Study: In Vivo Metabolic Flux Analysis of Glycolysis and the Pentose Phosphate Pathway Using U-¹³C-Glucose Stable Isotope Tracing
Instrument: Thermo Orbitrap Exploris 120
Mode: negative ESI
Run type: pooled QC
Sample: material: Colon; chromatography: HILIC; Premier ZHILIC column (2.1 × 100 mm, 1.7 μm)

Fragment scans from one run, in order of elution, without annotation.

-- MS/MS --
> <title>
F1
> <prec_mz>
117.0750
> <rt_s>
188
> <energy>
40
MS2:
99.9259	1.000
117.0754	0.049

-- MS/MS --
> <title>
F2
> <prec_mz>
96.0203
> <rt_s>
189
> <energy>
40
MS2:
96.0203	1.000
66.8612	0.029
76.0343	0.027
73.5414	0.025

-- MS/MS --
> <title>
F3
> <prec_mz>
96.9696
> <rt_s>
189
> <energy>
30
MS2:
78.9589	1.000
96.9700	0.735

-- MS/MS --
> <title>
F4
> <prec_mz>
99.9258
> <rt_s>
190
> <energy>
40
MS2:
99.9259	1.000
51.8323	0.037

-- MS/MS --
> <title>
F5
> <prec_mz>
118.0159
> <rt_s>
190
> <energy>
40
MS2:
100.9258	1.000
118.0158	0.920
90.0098	0.265
66.0097	0.065
92.0839	0.031

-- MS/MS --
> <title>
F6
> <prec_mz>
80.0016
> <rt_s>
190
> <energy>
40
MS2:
80.0016	1.000
65.7697	0.028
67.4542	0.023

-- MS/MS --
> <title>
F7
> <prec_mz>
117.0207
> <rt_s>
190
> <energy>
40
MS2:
99.9258	1.000
117.0207	0.162

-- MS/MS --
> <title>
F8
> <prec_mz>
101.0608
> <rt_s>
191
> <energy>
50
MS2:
101.0611	1.000
55.0189	0.528

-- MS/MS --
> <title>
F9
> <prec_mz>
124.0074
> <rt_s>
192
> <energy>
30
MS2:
124.0072	1.000
79.9574	0.429

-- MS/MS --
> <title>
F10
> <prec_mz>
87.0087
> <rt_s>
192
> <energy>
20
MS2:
87.0090	1.000
50.9173	0.057

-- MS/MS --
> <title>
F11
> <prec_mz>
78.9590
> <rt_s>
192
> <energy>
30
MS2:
78.9590	1.000
59.2725	0.180
67.4609	0.176
54.1863	0.160
53.2785	0.157

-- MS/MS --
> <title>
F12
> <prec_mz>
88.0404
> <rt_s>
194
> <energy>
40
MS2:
88.0404	1.000
62.3637	0.038

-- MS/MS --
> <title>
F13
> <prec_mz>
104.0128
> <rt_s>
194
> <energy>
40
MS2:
104.0129	1.000
77.0325	0.041

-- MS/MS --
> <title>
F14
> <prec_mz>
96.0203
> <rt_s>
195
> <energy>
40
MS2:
96.0204	1.000
62.2356	0.024

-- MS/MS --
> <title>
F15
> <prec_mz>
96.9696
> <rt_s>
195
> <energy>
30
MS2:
78.9591	1.000
96.9698	0.417

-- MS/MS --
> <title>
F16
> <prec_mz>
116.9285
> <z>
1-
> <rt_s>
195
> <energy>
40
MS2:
100.9259	1.000
90.0098	0.318
66.0098	0.074
99.0136	0.039

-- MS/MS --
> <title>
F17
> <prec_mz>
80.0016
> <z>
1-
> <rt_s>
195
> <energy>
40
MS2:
80.0016	1.000
52.1084	0.148
75.7956	0.136
59.0938	0.134
58.3377	0.131
59.0976	0.124

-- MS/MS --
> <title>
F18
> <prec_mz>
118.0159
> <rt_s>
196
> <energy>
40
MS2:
118.0159	1.000
100.9260	0.940
90.0098	0.306
66.0098	0.088

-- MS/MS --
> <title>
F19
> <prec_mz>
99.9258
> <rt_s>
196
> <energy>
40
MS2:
99.9259	1.000
88.3548	0.045
75.6752	0.042

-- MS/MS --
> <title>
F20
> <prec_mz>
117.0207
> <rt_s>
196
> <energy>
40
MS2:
99.9258	1.000
117.0206	0.129

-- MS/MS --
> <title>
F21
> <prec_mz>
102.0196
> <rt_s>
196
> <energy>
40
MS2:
102.0200	1.000
65.1372	0.275
55.8153	0.264
64.8373	0.250

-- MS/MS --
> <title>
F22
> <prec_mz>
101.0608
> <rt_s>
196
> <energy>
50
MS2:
101.0612	1.000
55.0191	0.573

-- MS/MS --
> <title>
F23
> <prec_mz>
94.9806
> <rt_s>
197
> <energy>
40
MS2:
94.9809	1.000
76.9699	0.938
79.9577	0.135
68.0147	0.134

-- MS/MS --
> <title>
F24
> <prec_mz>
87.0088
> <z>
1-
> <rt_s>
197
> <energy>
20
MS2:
87.0092	1.000
73.5232	0.116
67.8464	0.093

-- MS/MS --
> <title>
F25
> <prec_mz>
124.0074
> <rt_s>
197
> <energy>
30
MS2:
124.0074	1.000
79.9575	0.288

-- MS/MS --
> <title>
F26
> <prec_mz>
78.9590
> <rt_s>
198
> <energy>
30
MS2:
79.0175	1.000
78.9190	0.786
78.9590	0.457

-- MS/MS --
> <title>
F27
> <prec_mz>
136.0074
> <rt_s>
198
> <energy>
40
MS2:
63.9625	1.000
93.0208	0.866
66.0098	0.432
64.9704	0.389
109.0157	0.215
99.9253	0.208
136.0058	0.181
77.0738	0.144

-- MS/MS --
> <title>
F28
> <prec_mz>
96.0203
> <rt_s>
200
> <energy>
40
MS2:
96.0203	1.000
88.3857	0.025
91.6314	0.024

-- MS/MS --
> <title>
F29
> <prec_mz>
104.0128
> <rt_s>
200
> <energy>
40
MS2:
104.0129	1.000
58.0381	0.080
86.0331	0.072
51.9966	0.045

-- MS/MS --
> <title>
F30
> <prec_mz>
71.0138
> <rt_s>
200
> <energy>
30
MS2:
71.0138	1.000
52.5992	0.066
